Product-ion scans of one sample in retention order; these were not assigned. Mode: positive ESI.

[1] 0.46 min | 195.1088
84.0803 [0.084]; 96.0438 [0.061]; 105.0426 [0.062]; 107.0472 [0.177]; 108.0444 [0.065]; 110.0684 [0.067]; 120.0786 [0.060]; 133.0726 [0.058]; 135.0397 [0.150]; 150.0531 [1.000]; 150.0898 [0.110]; 151.0372 [0.108]; 151.0593 [0.234]; 152.0560 [0.126]; 155.0184 [0.117]; 181.0364 [0.073]; 181.0574 [0.156]

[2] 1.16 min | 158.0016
91.0522 [0.056]; 103.0509 [0.066]; 115.0529 [0.221]; 116.0587 [0.105]; 117.0668 [0.259]; 127.0534 [0.055]; 142.0632 [0.044]; 143.0717 [0.432]; 144.0792 [1.000]; 155.0557 [0.041]

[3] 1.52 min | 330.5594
134.0593 [0.042]; 144.0427 [0.090]; 162.0531 [1.000]; 163.0558 [0.076]; 174.0214 [0.060]; 184.0069 [0.060]; 190.0486 [0.044]; 202.0153 [0.217]; 206.0107 [0.094]; 238.0368 [0.047]; 246.0052 [0.356]; 264.0167 [0.256]; 282.0261 [0.117]

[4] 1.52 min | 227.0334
106.0645 [0.059]; 116.0474 [0.141]; 131.0482 [0.066]; 134.0593 [0.110]; 144.0424 [0.253]; 147.0400 [0.059]; 162.0535 [1.000]; 172.0062 [0.114]; 174.0192 [0.174]; 175.0381 [0.072]; 184.0058 [0.171]; 192.0362 [0.076]; 200.0001 [0.121]; 201.0067 [0.058]; 202.0163 [0.233]; 206.0105 [0.086]; 213.0540 [0.151]; 218.0096 [0.084]

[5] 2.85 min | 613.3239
86.0959 [0.033]; 137.0587 [0.031]; 140.0710 [0.031]; 155.1159 [0.042]; 158.0798 [0.245]; 159.0849 [0.031]; 213.1207 [0.034]; 225.0914 [0.036]; 229.1539 [0.112]; 415.1280 [0.036]; 421.2152 [0.060]; 438.2368 [0.051]; 439.2225 [0.048]; 496.3029 [0.033]; 577.3041 [0.036]; 595.3146 [0.634]; 596.3137 [0.251]; 613.3245 [1.000]

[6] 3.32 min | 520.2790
107.0477 [0.070]; 112.1103 [0.062]; 149.0577 [0.050]; 206.1163 [1.000]; 207.1188 [0.121]; 211.1431 [0.045]; 220.1310 [0.242]; 277.1897 [0.128]; 425.2422 [0.365]; 426.2450 [0.084]; 520.2801 [0.380]

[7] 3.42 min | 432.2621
86.0953 [0.062]; 136.0731 [0.077]; 216.1195 [0.052]; 227.1165 [0.048]; 255.1114 [0.176]; 256.1122 [0.048]; 273.1215 [1.000]; 274.1246 [0.194]; 275.1245 [0.045]

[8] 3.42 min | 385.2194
86.0951 [0.076]; 107.0471 [0.065]; 107.0837 [0.072]; 110.0684 [0.058]; 120.0794 [0.525]; 138.0904 [0.101]; 156.0736 [0.059]; 162.0878 [0.089]; 167.0692 [0.122]; 171.1048 [0.065]; 180.1011 [1.000]; 181.1008 [0.184]; 187.0880 [0.064]; 270.1424 [0.090]; 303.1692 [0.065]; 323.0900 [0.064]; 383.2066 [0.156]; 385.2176 [0.196]

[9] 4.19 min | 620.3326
206.1158 [0.155]; 277.1895 [0.106]; 289.9423 [0.061]; 331.9519 [0.089]; 351.9597 [0.066]; 393.9701 [0.217]; 413.9751 [0.133]; 415.9707 [0.137]; 454.2689 [0.103]; 455.9871 [0.173]; 457.9834 [0.059]; 466.2334 [0.062]; 472.2795 [0.084]; 475.9949 [0.194]; 477.9889 [0.411]; 540.0058 [1.000]; 541.0090 [0.135]; 558.0164 [0.285]

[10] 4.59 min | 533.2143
142.9368 [1.000]; 411.2534 [0.069]; 415.3213 [0.051]; 531.1972 [0.259]

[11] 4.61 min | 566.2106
164.9217 [0.040]; 411.2214 [0.044]; 425.1772 [0.046]; 463.2426 [0.049]; 543.1926 [0.043]; 563.3181 [1.000]; 564.3253 [0.386]

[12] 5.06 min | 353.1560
81.0664 [0.066]; 95.0839 [0.128]; 105.0675 [0.080]; 107.0834 [0.089]; 119.0816 [0.067]; 123.0420 [0.076]; 133.1018 [0.075]; 145.0966 [0.064]; 159.1149 [0.061]; 161.1266 [0.065]; 177.1610 [0.062]; 292.2600 [0.198]; 293.2640 [0.051]; 310.2726 [0.277]; 311.2733 [0.129]; 317.1815 [0.052]; 335.1899 [0.092]; 353.1552 [1.000]

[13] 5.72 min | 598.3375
86.0010 [0.056]; 135.1113 [0.049]; 142.9383 [0.091]; 146.0591 [0.115]; 147.1128 [0.070]; 162.0536 [1.000]; 163.0536 [0.087]; 189.1616 [0.085]; 190.0485 [0.445]; 191.0557 [0.057]; 208.0584 [0.816]; 209.0646 [0.054]; 227.1796 [0.055]; 297.1223 [0.155]; 311.1344 [0.095]; 355.2618 [0.422]; 356.2637 [0.152]; 465.2164 [0.051]

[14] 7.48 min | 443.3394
95.0837 [0.059]; 109.1013 [0.092]; 119.0831 [0.091]; 121.1008 [0.061]; 123.0754 [0.048]; 128.9525 [0.052]; 133.1000 [0.087]; 135.1148 [0.103]; 147.1157 [0.107]; 149.1314 [0.095]; 159.1182 [0.087]; 161.1324 [0.071]; 175.1471 [0.099]; 177.1601 [0.077]; 191.1725 [0.070]; 229.1953 [0.049]; 423.3609 [0.075]; 443.3330 [1.000]

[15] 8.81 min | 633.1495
283.2550 [0.039]; 329.2425 [0.083]; 330.2453 [0.033]; 355.0656 [0.041]; 357.0627 [0.031]; 359.0699 [0.036]; 367.3679 [0.030]; 404.7520 [0.030]; 629.6001 [0.039]; 630.6116 [0.034]; 631.3960 [0.040]; 631.4370 [0.030]; 631.5960 [0.032]; 633.1492 [1.000]

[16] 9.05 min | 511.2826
142.9364 [1.000]; 143.9342 [0.041]; 144.9340 [0.055]; 184.8871 [0.170]; 256.2619 [0.384]; 257.2680 [0.147]; 274.2751 [0.065]; 283.2614 [0.481]; 284.2648 [0.064]; 508.5755 [0.043]

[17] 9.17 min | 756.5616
184.0726 [0.028]; 184.8866 [0.019]; 226.9460 [0.014]; 502.3466 [0.013]; 756.5616 [1.000]

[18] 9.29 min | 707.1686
184.0716 [1.000]; 184.8867 [0.062]; 185.0737 [0.050]; 252.8739 [0.045]; 446.7090 [0.051]; 707.1647 [0.456]

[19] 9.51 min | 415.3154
184.8878 [0.167]; 413.2939 [0.052]; 415.3153 [1.000]

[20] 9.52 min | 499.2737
90.9749 [0.116]; 158.9638 [0.139]; 182.8881 [0.053]; 184.8871 [0.244]; 226.9534 [0.119]; 497.2725 [0.055]; 497.3827 [0.097]; 499.2726 [1.000]

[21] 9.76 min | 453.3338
184.8887 [0.252]; 187.0350 [1.000]; 188.0368 [0.148]; 224.8793 [0.051]; 242.8459 [0.055]; 252.8832 [0.065]; 451.2122 [0.058]; 453.3340 [0.150]

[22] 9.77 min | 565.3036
158.9628 [0.173]; 184.8882 [0.048]; 200.9501 [0.047]; 226.9483 [0.116]; 267.2666 [0.050]; 281.2932 [0.071]; 282.2795 [0.161]; 283.2818 [0.050]; 299.3037 [0.052]; 310.3065 [0.211]; 311.3105 [0.067]; 429.3315 [1.000]; 430.3327 [0.266]; 431.3314 [0.047]; 563.3324 [0.056]; 563.3821 [0.042]

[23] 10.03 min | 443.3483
80.9460 [0.116]; 90.9766 [0.051]; 184.8878 [0.117]; 195.0958 [0.054]; 443.3432 [1.000]

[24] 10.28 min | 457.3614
90.9723 [0.041]; 184.8864 [0.226]; 255.0578 [0.041]; 455.1836 [0.037]; 455.3343 [0.054]; 457.3610 [1.000]

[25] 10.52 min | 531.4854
64.9764 [0.020]; 90.9754 [0.152]; 132.9904 [0.025]; 158.9627 [0.297]; 162.9947 [0.025]; 191.0308 [0.027]; 200.9507 [0.102]; 226.9499 [0.135]; 529.3314 [0.021]; 529.4047 [0.034]; 529.4549 [0.034]; 531.4843 [1.000]

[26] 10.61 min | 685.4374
90.9757 [0.037]; 158.9621 [0.075]; 200.9466 [0.058]; 208.8916 [0.068]; 216.9196 [0.323]; 218.9191 [0.105]; 226.9503 [0.260]; 295.1542 [0.034]; 315.1845 [0.034]; 336.9236 [0.041]; 404.9131 [0.036]; 410.8607 [0.037]; 682.4420 [0.036]; 683.3373 [0.035]; 683.4370 [0.062]; 683.5516 [0.046]; 683.6206 [0.065]; 685.4360 [1.000]

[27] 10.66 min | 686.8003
90.9753 [0.056]; 104.9902 [0.047]; 158.9617 [0.132]; 179.0657 [0.067]; 200.9480 [0.083]; 208.8907 [0.073]; 216.9200 [0.232]; 218.9185 [0.249]; 226.9500 [0.335]; 620.4380 [0.052]; 627.5585 [0.062]; 683.3721 [0.051]; 683.4357 [0.078]; 686.7967 [1.000]

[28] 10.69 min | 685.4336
90.9747 [0.063]; 158.9627 [0.221]; 208.8905 [0.034]; 216.9212 [0.328]; 218.9181 [0.134]; 226.9500 [0.236]; 683.4528 [0.032]; 685.4340 [1.000]

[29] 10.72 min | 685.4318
90.9758 [0.042]; 158.9609 [0.085]; 200.9498 [0.037]; 206.8917 [0.027]; 216.9188 [0.174]; 218.9151 [0.070]; 226.9506 [0.260]; 243.9439 [0.039]; 284.9139 [0.037]; 342.8610 [0.058]; 553.4581 [0.048]; 554.4579 [0.040]; 620.4533 [0.030]; 683.3523 [0.048]; 683.4282 [0.062]; 683.5347 [0.032]; 683.6311 [0.039]; 685.4372 [1.000]

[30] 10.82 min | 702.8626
90.9756 [0.082]; 158.9626 [0.175]; 200.9507 [0.052]; 216.9239 [0.046]; 226.9488 [1.000]; 294.9374 [0.040]; 362.9249 [0.146]; 430.9110 [0.072]

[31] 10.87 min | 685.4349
685.4357 [1.000]

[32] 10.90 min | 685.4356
685.4359 [1.000]

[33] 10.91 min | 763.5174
101.0696 [1.000]; 102.0714 [0.056]; 158.9626 [0.070]; 216.9197 [0.147]; 218.9160 [0.066]; 226.9502 [0.273]; 352.8979 [0.072]; 420.8853 [0.047]

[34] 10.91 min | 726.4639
685.4356 [1.000]; 686.4390 [0.484]; 687.4418 [0.108]

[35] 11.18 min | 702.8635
90.9733 [0.081]; 158.9626 [0.353]; 216.9212 [0.045]; 226.9489 [1.000]; 227.9521 [0.067]; 362.9255 [0.189]; 430.9103 [0.071]

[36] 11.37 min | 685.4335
137.0577 [0.017]; 181.0801 [0.014]; 206.8930 [0.014]; 216.9196 [0.063]; 226.9504 [0.072]; 293.1722 [0.012]; 325.1663 [0.015]; 342.8700 [0.014]; 559.5198 [0.020]; 682.5867 [0.014]; 683.4305 [0.028]; 683.6140 [0.016]; 685.4343 [1.000]

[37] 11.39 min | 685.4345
123.0403 [0.017]; 158.9596 [0.016]; 197.0788 [0.011]; 216.9202 [0.032]; 218.9151 [0.021]; 226.9496 [0.069]; 253.0954 [0.015]; 350.9853 [0.011]; 352.8944 [0.021]; 422.8789 [0.011]; 559.5184 [0.015]; 683.4301 [0.025]; 683.6378 [0.016]; 685.4351 [1.000]

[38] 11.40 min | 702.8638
90.9746 [0.045]; 158.9630 [0.191]; 226.9497 [1.000]; 294.9364 [0.045]; 362.9241 [0.129]; 430.9107 [0.055]

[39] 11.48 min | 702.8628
158.9633 [0.218]; 226.9492 [1.000]; 294.9370 [0.042]; 362.9234 [0.138]; 430.9109 [0.063]

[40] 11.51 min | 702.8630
158.9629 [0.255]; 216.9227 [0.043]; 226.9496 [1.000]; 294.9384 [0.048]; 362.9239 [0.133]; 430.9118 [0.049]

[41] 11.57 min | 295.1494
90.9754 [1.000]; 158.1915 [0.061]; 158.9624 [0.468]; 179.0668 [0.157]; 226.9487 [0.097]; 235.0929 [0.089]; 237.1068 [0.356]; 295.1475 [0.055]

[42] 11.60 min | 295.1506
90.9750 [1.000]; 158.9611 [0.399]; 163.0678 [0.044]; 179.0672 [0.128]; 195.0983 [0.066]; 226.9486 [0.068]; 235.0910 [0.076]; 237.1073 [0.198]; 293.1403 [0.058]

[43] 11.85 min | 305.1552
91.0522 [0.100]; 249.1095 [0.086]; 249.1824 [0.052]; 303.1349 [0.101]; 305.1549 [1.000]

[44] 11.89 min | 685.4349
158.9646 [0.028]; 193.0817 [0.018]; 197.0753 [0.019]; 200.9486 [0.014]; 216.9216 [0.024]; 218.9164 [0.024]; 226.9517 [0.031]; 343.2230 [0.022]; 683.4355 [0.042]; 683.6168 [0.022]; 685.4352 [1.000]

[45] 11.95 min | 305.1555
91.0523 [0.139]; 212.2316 [0.055]; 249.1098 [0.053]; 303.1387 [0.053]; 305.1551 [1.000]

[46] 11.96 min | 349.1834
90.9749 [0.057]; 235.0957 [0.125]; 291.1559 [0.057]; 293.1333 [0.130]; 347.1668 [0.049]; 349.1812 [1.000]

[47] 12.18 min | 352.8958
80.9479 [0.119]; 82.9437 [0.067]; 90.9755 [0.335]; 124.0860 [0.163]; 148.0853 [0.675]; 158.9622 [0.116]; 172.0838 [0.072]; 184.8876 [0.047]; 226.9479 [0.052]; 230.1388 [1.000]; 231.1410 [0.090]; 254.1373 [0.054]

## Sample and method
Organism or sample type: Mus musculus
Instrument: maXis
Sample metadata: treatment: Salmonella infection; health: unhealthy (Salmonella infected); sex: female; extract: 50% methanol; method: C18 reverse phase, positive ESI, Bruker maXis Impact; material: feces; time: day 15
Study: SEED - Mouse Fecal Samples
